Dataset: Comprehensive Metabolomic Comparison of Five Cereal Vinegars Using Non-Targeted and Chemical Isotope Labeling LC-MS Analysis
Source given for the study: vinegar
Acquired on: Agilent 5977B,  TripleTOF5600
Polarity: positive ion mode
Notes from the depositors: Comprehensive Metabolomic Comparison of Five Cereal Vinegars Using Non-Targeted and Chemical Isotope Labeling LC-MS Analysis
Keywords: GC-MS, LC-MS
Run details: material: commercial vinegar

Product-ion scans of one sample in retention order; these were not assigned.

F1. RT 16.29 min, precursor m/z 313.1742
81.0431 14
82.0629 11
126.0881 38
154.0843 100
164.0710 60
165.0660 10
182.0860 48
199.0910 33
207.0221 23
223.0812 23

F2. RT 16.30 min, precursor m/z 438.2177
70.0682 80
120.0800 19
129.0637 58
167.0747 34
180.0584 24
195.0801 19
211.1524 26
245.1269 21
279.1284 100
279.1475 22

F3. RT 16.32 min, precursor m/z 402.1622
78.0419 6
86.1004 18
145.0607 23
161.0956 32
209.0639 100
211.0917 27
243.0618 20
294.0877 43
331.1233 11

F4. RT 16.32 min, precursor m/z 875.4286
183.1508 24
279.1364 21
359.1570 10
387.1681 13
484.2264 8
489.2857 11
569.2947 20
569.3184 20
597.2977 100
875.4323 87

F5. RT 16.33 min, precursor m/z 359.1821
81.0730 29
199.1169 61
239.1297 17
241.1965 17
313.1738 19
341.1181 60
341.1585 100
341.1767 40
344.1465 50
344.1588 60

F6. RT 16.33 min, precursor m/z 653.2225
86.0992 12
635.2305 100

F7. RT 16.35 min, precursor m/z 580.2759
86.0946 65
120.0772 100
150.0595 9
163.0719 36
233.1480 43
261.1737 23
421.1721 43
467.1779 46

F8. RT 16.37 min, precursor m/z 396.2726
84.0439 12
86.0946 25
194.0337 37
350.1552 100
351.2025 100
355.0232 50
378.2729 78

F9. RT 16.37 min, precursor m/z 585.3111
70.0642 50
71.0622 10
120.0777 56
229.1512 91
230.1501 26
376.2040 22
376.2232 44
377.2191 100

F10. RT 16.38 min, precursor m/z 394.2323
86.0985 16
120.0826 23
144.1003 13
182.0819 28
194.1202 48
196.1340 5
317.0655 12
394.2347 100

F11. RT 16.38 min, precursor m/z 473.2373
169.0679 4
169.0771 7
170.0599 100
215.0828 58
241.1273 18
269.1085 19
269.1270 5
269.1386 9
314.1422 20
473.2388 25

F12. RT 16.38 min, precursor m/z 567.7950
70.0669 36
181.0974 28
209.0854 19
226.1275 31
263.1359 100
308.1719 21
355.1680 28
360.1926 89
393.2467 17
452.2204 31

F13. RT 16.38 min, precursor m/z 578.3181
70.0635 9
178.1234 14
291.1720 53
348.1760 19
578.3137 100

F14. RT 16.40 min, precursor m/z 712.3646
181.0967 7
196.1482 7
263.1365 52
337.1482 100
376.2259 6
422.2372 13
422.2534 6
450.2075 9
450.2311 39
712.3708 30

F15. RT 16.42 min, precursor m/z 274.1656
70.0281 2
73.0307 9
101.0537 2
124.0736 5
142.0864 8
173.0484 28
183.0362 15
201.0432 100
230.1416 3

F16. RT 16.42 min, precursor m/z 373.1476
73.0483 42
249.9897 19
250.9633 19
250.9886 22
252.9628 72
266.9922 39
267.0136 32
268.9956 100
283.0520 46
357.0605 65

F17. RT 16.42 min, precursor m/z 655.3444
70.0675 37
84.0413 4
116.0697 5
183.1452 69
320.1591 17
427.2066 61
512.2794 33
540.2839 79
619.2341 36
655.3354 100

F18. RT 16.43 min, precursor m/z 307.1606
66.9884 32
143.0833 47
145.0932 71
161.1065 100
165.0923 25
289.1180 67

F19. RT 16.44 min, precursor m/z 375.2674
72.0808 69
73.0518 45
81.0686 55
111.0768 52
129.0679 37
175.0695 43
176.0886 54
224.9304 37
234.0835 100
256.9128 52

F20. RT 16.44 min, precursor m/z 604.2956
72.0850 8
120.0805 17
187.1023 63
231.1106 19
282.1180 21
445.1866 13
473.1854 13
473.2139 100
586.2781 30
604.3026 60

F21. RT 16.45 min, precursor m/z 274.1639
77.0377 14
86.0947 5
98.0609 10
124.0753 11
128.0619 25
129.0674 12
173.0420 19
200.1080 14
201.0450 100
230.1308 15

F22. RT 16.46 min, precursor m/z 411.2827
79.0552 4
119.0851 18
171.0853 11
181.1158 5
245.1126 13
259.1925 6
375.2565 8
375.2742 16
393.2616 100

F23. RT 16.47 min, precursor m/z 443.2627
143.0738 45
158.0955 100
168.0749 31
168.0853 15
185.1013 32
196.0750 39
213.0907 22
269.1364 57
284.1726 29
312.1663 35

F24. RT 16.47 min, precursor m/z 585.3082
70.0668 18
239.1318 4
240.1411 6
263.1399 34
264.1420 23
322.1687 9
323.1864 5
360.1881 62
361.1934 100
585.3126 15

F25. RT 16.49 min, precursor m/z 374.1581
129.0699 25
157.0625 40
160.0513 18
174.0641 53
175.0733 50
187.0751 24
189.0907 50
233.0773 100
247.1316 27
269.9962 22

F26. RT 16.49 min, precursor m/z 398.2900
131.0455 9
137.1126 45
250.1804 24
268.1868 100
281.1339 13
363.2699 15

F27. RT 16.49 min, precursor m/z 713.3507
70.0673 24
217.1404 14
229.1546 100
338.1328 38
457.2025 20
473.2904 27
485.1909 13
485.2133 7
582.2545 11
599.2900 15

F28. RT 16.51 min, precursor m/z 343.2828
69.0755 38
71.0505 38
86.0982 100
99.0447 68
109.1031 36
124.0816 51
173.0930 45
184.1425 46
205.1815 49
257.1788 55

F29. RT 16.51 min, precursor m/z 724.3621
144.1048 17
209.0945 32
337.1528 100
373.1706 21
388.2290 16
434.2109 26
553.2733 44
581.2444 41
581.2738 87
724.3656 73

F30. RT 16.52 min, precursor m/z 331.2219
72.0824 43
86.0934 6
91.0543 3
98.9804 10
98.9859 16
98.9931 10
110.0610 10
151.0510 8
168.0484 13
186.1527 100

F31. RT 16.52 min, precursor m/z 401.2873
72.0820 5
120.0874 24
189.1019 8
243.0983 4
356.0917 5
383.1392 22
383.1557 5
383.3224 8
401.2918 100

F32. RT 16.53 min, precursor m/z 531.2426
70.0689 9
72.0850 4
120.0851 23
144.1019 100
291.1756 76
513.2084 94
514.2265 35

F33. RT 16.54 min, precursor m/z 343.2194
69.0726 13
71.0500 4
86.0974 93
93.0741 20
99.0438 79
155.9706 20
166.1197 95
184.1301 100
212.1329 23

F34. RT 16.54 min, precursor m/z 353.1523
132.0793 47
159.1197 28
171.1144 29
189.0933 23
228.0992 37
229.1548 100
239.0873 34
257.1155 26
257.1313 53
289.1709 47

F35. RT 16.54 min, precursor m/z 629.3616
263.1441 14
322.1662 7
360.1908 100
388.2139 5
389.2169 4
563.2853 3
584.2783 3
584.3041 33
609.2614 15
609.2906 7

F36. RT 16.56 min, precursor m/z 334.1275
70.0678 4
79.0566 4
91.0540 32
103.0529 10
118.0629 7
131.0497 6
131.0771 5
172.1113 45
200.1040 100
246.1158 16

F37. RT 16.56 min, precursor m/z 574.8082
70.0674 23
198.1146 12
208.1038 12
226.1212 39
263.1348 51
354.1699 57
360.1877 100
361.1933 37
407.2605 26
436.2423 32

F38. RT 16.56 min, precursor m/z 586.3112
70.0673 21
198.1371 4
263.1403 28
264.1396 27
265.1477 14
324.1776 5
360.1923 48
361.1927 84
362.1962 100
586.3041 33

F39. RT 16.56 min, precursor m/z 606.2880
138.0512 1
235.1047 2
265.1179 2
344.1624 2
362.1657 11
382.1547 1
382.1736 2
441.2001 1
459.2200 30
606.2833 100

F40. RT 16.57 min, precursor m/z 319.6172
70.0670 100
84.0461 33
103.0519 45
120.0735 49
139.9793 33
149.9733 55
173.9975 37
223.0517 62
223.0686 33
271.0473 51

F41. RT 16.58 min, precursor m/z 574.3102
70.0687 49
86.0994 81
263.1265 50
263.1430 100
294.1858 77
354.1673 55
360.1763 42
360.1992 98
435.2613 43
470.2258 97

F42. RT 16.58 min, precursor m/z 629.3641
263.1416 40
284.1139 9
291.1661 5
322.1722 14
360.1867 100
389.2267 9
405.1499 5
584.2936 34
609.2534 8
609.2952 8

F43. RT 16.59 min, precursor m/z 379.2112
109.0993 14
149.1319 16
163.0731 13
237.2262 15
271.2497 22
307.1776 12
307.2765 12
333.0859 100
333.1062 18
379.2123 39

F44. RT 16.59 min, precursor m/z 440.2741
86.0971 98
99.0482 16
166.1202 21
184.1320 57
212.1278 100
229.1533 54
304.1231 21
325.2129 27
343.1476 42
362.2893 23

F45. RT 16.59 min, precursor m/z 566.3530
86.0982 53
199.1764 47
227.1690 14
245.1915 25
294.1755 30
322.1848 23
364.1985 18
407.2426 39
407.2734 100
435.2376 50

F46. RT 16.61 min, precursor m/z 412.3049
84.0822 5
105.0717 3
216.0882 2
226.1841 2
262.1853 2
276.2054 4
282.1938 2
282.2074 2
366.2563 4
412.3065 100

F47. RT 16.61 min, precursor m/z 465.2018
276.1363 3
289.1144 2
293.0982 6
303.1119 5
305.1379 7
351.1277 12
407.1172 6
465.2039 100

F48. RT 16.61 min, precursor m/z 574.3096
70.0685 21
86.0967 20
226.1189 23
263.1386 72
322.1707 26
354.1824 33
360.1903 100
407.2631 30
435.2396 21
435.2598 34

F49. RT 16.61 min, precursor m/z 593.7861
181.0977 8
336.1552 5
400.1933 6
526.1824 13
585.2719 21
593.7873 100

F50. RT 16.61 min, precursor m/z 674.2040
271.0475 10
299.0475 14
361.1815 23
368.0983 10
396.1031 9
414.1063 37
638.1999 18
638.2339 100
656.2320 12
674.2127 12

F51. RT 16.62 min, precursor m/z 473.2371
70.0656 18
70.0730 2
120.0832 38
144.1038 100

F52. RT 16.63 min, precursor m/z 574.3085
70.0671 19
86.0965 23
209.0937 20
226.1197 29
243.1431 12
263.1382 60
354.1813 28
360.1960 100
407.2542 45
470.2404 14

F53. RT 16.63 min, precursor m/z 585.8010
70.0693 39
86.0964 18
263.1345 5
263.1427 27
264.1466 51
360.1941 100
361.1912 59
361.2041 47
362.1961 25
376.1411 13

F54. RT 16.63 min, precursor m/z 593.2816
266.1143 4
267.0017 13
327.1523 7
355.0729 6
405.1336 5
445.2043 3
448.2199 5
519.7562 6
584.7499 4
593.2775 100

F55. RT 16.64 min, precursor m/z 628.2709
229.1472 6
289.0905 7
291.1758 4
335.0888 5
404.1539 15
435.1746 11
582.2367 7
608.2502 7
608.2747 8
628.2671 100

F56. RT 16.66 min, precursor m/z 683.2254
475.1754 29
507.1642 59
508.1627 30
546.1747 77
553.1660 62
554.1639 47
593.2219 64
637.1970 100
637.2403 33
674.3088 34

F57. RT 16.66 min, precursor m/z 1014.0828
147.1052 1
1014.0781 100

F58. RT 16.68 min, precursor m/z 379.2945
67.0565 18
149.0484 16
157.1049 27
165.0733 23
179.0808 23
290.2134 15
344.2465 65
344.2703 16
361.1175 33
361.2962 100

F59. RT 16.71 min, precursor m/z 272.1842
55.0547 35
105.0703 48
112.8981 100
118.0716 77

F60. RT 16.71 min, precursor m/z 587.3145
70.0674 26
230.1526 100
232.1644 56
266.1582 28
360.2034 26
361.2023 69
362.2102 26
363.1957 60
379.2336 20
569.3002 33
